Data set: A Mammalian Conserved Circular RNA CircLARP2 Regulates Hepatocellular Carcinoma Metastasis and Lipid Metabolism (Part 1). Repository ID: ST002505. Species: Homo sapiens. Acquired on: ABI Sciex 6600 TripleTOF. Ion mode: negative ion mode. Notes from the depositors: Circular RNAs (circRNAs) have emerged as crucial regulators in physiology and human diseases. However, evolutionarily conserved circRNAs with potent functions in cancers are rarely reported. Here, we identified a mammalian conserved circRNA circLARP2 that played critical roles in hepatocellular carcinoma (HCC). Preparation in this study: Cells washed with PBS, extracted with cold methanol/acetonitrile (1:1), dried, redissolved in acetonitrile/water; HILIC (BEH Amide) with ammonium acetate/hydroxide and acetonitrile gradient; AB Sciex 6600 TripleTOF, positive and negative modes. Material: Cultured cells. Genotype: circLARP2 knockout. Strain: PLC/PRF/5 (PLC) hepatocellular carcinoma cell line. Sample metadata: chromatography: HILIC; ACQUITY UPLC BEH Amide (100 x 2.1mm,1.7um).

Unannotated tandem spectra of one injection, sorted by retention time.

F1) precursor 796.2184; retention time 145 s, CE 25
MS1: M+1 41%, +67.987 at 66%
ProductMz,rel_int
124.968,67
174.955,99
217.955,100
722.822,78

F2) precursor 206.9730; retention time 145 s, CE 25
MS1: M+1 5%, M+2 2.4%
ProductMz,rel_int
118.992,14
162.983,100
206.973,51

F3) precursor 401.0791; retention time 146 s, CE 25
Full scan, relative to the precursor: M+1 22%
ProductMz,rel_int
112.985,88
230.893,14
248.906,15
264.938,32
313.099,48
331.110,100
357.089,77

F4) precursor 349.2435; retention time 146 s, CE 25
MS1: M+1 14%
ProductMz,rel_int
76.020,3
96.959,3
212.933,6
256.273,3
302.935,8
320.947,5
349.243,100

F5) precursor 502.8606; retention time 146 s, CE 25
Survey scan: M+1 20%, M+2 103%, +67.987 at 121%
ProductMz,rel_int
107.946,9
174.956,66
217.955,10
304.915,100
410.314,8
435.291,25
480.700,9

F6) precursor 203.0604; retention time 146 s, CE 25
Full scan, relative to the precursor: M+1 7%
ProductMz,rel_int
114.938,8
118.965,10
156.999,6
161.013,100
203.060,22

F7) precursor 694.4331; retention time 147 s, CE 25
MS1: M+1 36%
ProductMz,rel_int
91.967,8
102.957,7
112.986,10
158.917,7
171.102,100
214.790,13
214.810,12
215.968,7
238.179,7
255.234,44
311.001,7
434.884,8
451.326,7
480.311,9
514.867,7
532.578,8
634.415,39

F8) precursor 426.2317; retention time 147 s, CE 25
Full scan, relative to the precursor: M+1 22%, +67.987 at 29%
ProductMz,rel_int
130.852,16
174.957,26
216.273,24
280.265,96
289.939,16
358.244,100
373.954,17

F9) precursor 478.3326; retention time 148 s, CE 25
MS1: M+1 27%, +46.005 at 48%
ProductMz,rel_int
91.936,11
99.005,11
206.916,11
224.071,26
274.905,19
281.250,73
301.947,15
355.244,13
423.329,13
432.166,15
478.339,100

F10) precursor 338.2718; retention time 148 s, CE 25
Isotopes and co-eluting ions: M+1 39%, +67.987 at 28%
ProductMz,rel_int
84.495,7
106.052,6
213.727,24
338.272,100

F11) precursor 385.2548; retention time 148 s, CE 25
ProductMz,rel_int
112.985,100
136.910,6
180.899,10
180.973,16
214.222,12
248.906,35
248.961,6
301.910,5
307.279,9
316.895,4
339.268,10
351.267,14
385.255,4

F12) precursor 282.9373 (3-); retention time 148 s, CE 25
ProductMz,rel_int
81.054,15
146.961,100
146.983,28
148.957,19
152.113,17
152.978,51
166.557,15
174.956,25
175.846,17
214.404,41
214.949,48
262.993,19
288.332,18
301.941,26
818.624,21

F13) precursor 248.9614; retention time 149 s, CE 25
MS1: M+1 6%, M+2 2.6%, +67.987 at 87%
ProductMz,rel_int
112.985,100
180.912,14
180.923,8

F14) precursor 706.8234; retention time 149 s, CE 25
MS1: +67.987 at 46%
ProductMz,rel_int
78.916,25
112.985,36
215.087,24
217.962,26
304.915,97
431.412,30
434.873,100

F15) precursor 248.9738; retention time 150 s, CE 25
ProductMz,rel_int
112.985,91
180.912,17
180.924,6
248.974,100

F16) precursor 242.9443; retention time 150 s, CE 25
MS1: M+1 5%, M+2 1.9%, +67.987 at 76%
ProductMz,rel_int
146.961,26
174.956,100

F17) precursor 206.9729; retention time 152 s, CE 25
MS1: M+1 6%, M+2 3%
ProductMz,rel_int
118.992,13
162.983,100
206.973,50

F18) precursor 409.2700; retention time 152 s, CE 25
ProductMz,rel_int
103.085,5
110.984,14
148.956,6
214.274,10
250.919,6
278.917,28
301.902,8
409.274,100

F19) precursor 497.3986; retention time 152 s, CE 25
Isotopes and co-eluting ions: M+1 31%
ProductMz,rel_int
170.118,47
213.813,100
225.983,32
299.754,31
301.945,47
306.188,27

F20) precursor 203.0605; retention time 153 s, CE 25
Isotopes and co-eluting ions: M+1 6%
ProductMz,rel_int
114.938,7
118.966,9
156.999,6
161.013,100
203.060,22

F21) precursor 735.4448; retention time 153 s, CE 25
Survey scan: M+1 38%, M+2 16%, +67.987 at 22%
ProductMz,rel_int
114.038,26
158.028,17
244.078,9
255.113,58
301.949,10
539.419,46
620.385,12
657.468,100
710.812,12

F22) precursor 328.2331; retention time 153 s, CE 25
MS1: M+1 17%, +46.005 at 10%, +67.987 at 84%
ProductMz,rel_int
122.951,9
146.923,18
146.959,10
174.956,42
191.947,100
197.061,16
213.921,30
241.051,17
281.853,12

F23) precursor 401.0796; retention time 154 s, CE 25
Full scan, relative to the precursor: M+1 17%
ProductMz,rel_int
99.089,12
112.985,64
180.975,14
264.240,14
264.877,16
264.939,16
313.099,62
331.110,100
357.090,84

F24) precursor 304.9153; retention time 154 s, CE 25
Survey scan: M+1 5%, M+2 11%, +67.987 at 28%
ProductMz,rel_int
146.961,16
174.956,100

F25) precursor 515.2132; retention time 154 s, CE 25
ProductMz,rel_int
174.956,79
215.088,12
242.944,45
310.872,9
343.413,4
423.219,100
423.279,8
469.208,71
515.218,15

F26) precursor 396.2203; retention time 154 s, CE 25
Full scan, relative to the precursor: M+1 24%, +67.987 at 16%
ProductMz,rel_int
100.967,43
174.955,35
191.947,100
192.929,17
223.029,15
328.233,43
396.220,54

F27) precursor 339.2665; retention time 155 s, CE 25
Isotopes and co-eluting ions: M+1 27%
ProductMz,rel_int
113.127,3
214.133,6
214.154,8
269.955,4
339.267,100

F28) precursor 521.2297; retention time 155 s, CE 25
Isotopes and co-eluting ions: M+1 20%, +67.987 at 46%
ProductMz,rel_int
99.952,9
112.985,57
119.913,8
163.840,10
164.928,10
174.956,10
180.973,15
195.169,8
242.941,9
248.903,11
248.961,19
272.333,9
307.276,23
316.889,24
339.272,9
351.267,100
384.875,12
385.254,80
407.237,47
411.943,11
429.219,11
453.246,64

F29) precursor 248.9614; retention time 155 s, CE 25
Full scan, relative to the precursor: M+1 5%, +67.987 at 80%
ProductMz,rel_int
112.985,100
180.912,17
180.923,7

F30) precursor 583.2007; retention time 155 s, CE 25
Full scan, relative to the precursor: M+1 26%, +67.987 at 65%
ProductMz,rel_int
112.141,11
174.956,91
214.778,9
242.945,66
245.799,10
273.821,10
310.933,20
423.221,48
469.209,100
515.214,55
537.194,12

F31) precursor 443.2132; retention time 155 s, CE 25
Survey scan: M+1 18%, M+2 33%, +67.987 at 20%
ProductMz,rel_int
79.012,11
102.956,38
214.208,23
214.231,16
265.128,11
270.009,11
286.267,12
306.862,12
307.279,18
351.267,100
385.255,35
407.237,22
443.214,81

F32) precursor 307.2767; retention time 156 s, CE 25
ProductMz,rel_int
102.956,31
111.055,5
112.985,4
125.062,3
170.943,2
174.956,9
176.959,7
213.843,8
214.926,7
216.942,3
238.254,5
238.875,4
250.255,5
260.933,6
278.942,6
307.277,100

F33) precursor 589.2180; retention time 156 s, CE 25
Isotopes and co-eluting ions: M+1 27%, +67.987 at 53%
ProductMz,rel_int
112.985,81
192.098,22
240.781,22
316.888,27
351.268,73
375.145,23
385.255,100
407.236,67
408.492,22
453.241,73
475.218,30

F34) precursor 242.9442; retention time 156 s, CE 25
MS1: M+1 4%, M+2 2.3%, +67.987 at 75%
ProductMz,rel_int
146.961,27
174.956,100

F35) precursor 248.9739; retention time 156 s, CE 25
ProductMz,rel_int
112.985,80
180.912,12
180.923,7
248.974,100

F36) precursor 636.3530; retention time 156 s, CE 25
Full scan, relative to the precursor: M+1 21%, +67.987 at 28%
ProductMz,rel_int
112.985,100
273.943,14
416.814,11
432.894,14

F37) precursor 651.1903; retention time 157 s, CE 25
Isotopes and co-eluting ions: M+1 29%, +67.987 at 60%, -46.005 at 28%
ProductMz,rel_int
112.985,21
174.955,100
242.944,57
319.282,17
354.340,17
426.468,17
446.844,26
457.998,21
469.210,96
491.190,35
515.212,83
534.246,19
537.192,33
617.850,20

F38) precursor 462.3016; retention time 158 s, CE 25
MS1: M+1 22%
ProductMz,rel_int
130.870,10
140.012,12
174.956,22
196.038,28
215.148,9
235.815,11
301.948,20
462.300,100

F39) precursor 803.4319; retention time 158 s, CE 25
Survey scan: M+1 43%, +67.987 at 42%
ProductMz,rel_int
158.820,32
174.809,29
231.203,33
259.971,34
355.076,45
657.466,100

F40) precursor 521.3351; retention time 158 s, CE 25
ProductMz,rel_int
112.985,47
180.971,16
215.926,19
248.961,15
307.277,17
351.266,100
385.255,83
407.238,58
453.243,63

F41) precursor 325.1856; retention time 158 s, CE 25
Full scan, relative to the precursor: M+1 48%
ProductMz,rel_int
126.905,6
144.943,5
146.961,7
174.956,11
189.009,18
279.859,5
325.185,100

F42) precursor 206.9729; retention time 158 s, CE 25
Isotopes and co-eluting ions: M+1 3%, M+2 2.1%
ProductMz,rel_int
118.992,14
162.983,100
206.973,52

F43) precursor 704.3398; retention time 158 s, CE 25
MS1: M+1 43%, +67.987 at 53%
ProductMz,rel_int
112.985,100
180.972,11
250.167,6
258.940,6
315.215,8
359.390,7
462.054,7

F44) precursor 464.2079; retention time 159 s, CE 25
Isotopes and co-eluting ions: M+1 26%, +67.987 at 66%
ProductMz,rel_int
79.013,44
140.847,37
174.955,48
191.946,76
253.759,39
259.935,48
328.234,52
396.221,100
437.040,43

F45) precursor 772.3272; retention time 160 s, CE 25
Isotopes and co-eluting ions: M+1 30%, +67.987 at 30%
ProductMz,rel_int
112.985,100
117.044,9
213.966,32
224.820,11
236.097,12
303.163,11
380.799,11
462.894,12
733.499,11

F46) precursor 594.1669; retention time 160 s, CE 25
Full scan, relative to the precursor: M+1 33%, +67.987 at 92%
ProductMz,rel_int
101.880,13
174.956,43
215.805,14
258.821,16
309.283,100
321.906,21
412.184,33
458.189,36
534.358,58

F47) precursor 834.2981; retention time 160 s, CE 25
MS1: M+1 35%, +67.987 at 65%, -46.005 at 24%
ProductMz,rel_int
75.957,11
109.118,13
174.956,100
213.863,43
242.945,25
258.724,11
286.079,11
435.474,12
635.199,13
666.959,12
717.863,12

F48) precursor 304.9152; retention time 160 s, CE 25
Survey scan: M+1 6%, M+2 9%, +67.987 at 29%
ProductMz,rel_int
146.961,17
174.956,100

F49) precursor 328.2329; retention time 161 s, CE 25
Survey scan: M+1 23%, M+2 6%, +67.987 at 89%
ProductMz,rel_int
146.923,17
174.957,44
191.947,100
197.061,21
241.053,12
328.233,13

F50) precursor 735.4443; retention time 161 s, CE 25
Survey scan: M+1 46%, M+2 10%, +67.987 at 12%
ProductMz,rel_int
112.984,16
114.038,23
119.902,9
155.039,8
158.027,20
211.127,9
217.800,10
255.113,47
344.751,8
431.270,9
452.219,9
519.385,13
539.426,42
553.155,12
657.468,100

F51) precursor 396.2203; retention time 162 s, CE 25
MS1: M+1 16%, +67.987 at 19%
ProductMz,rel_int
82.009,17
100.967,100
146.923,19
174.955,41
177.214,16
190.930,17
191.930,17
191.947,97
192.930,27
279.009,14
328.234,71
386.803,16
396.220,79
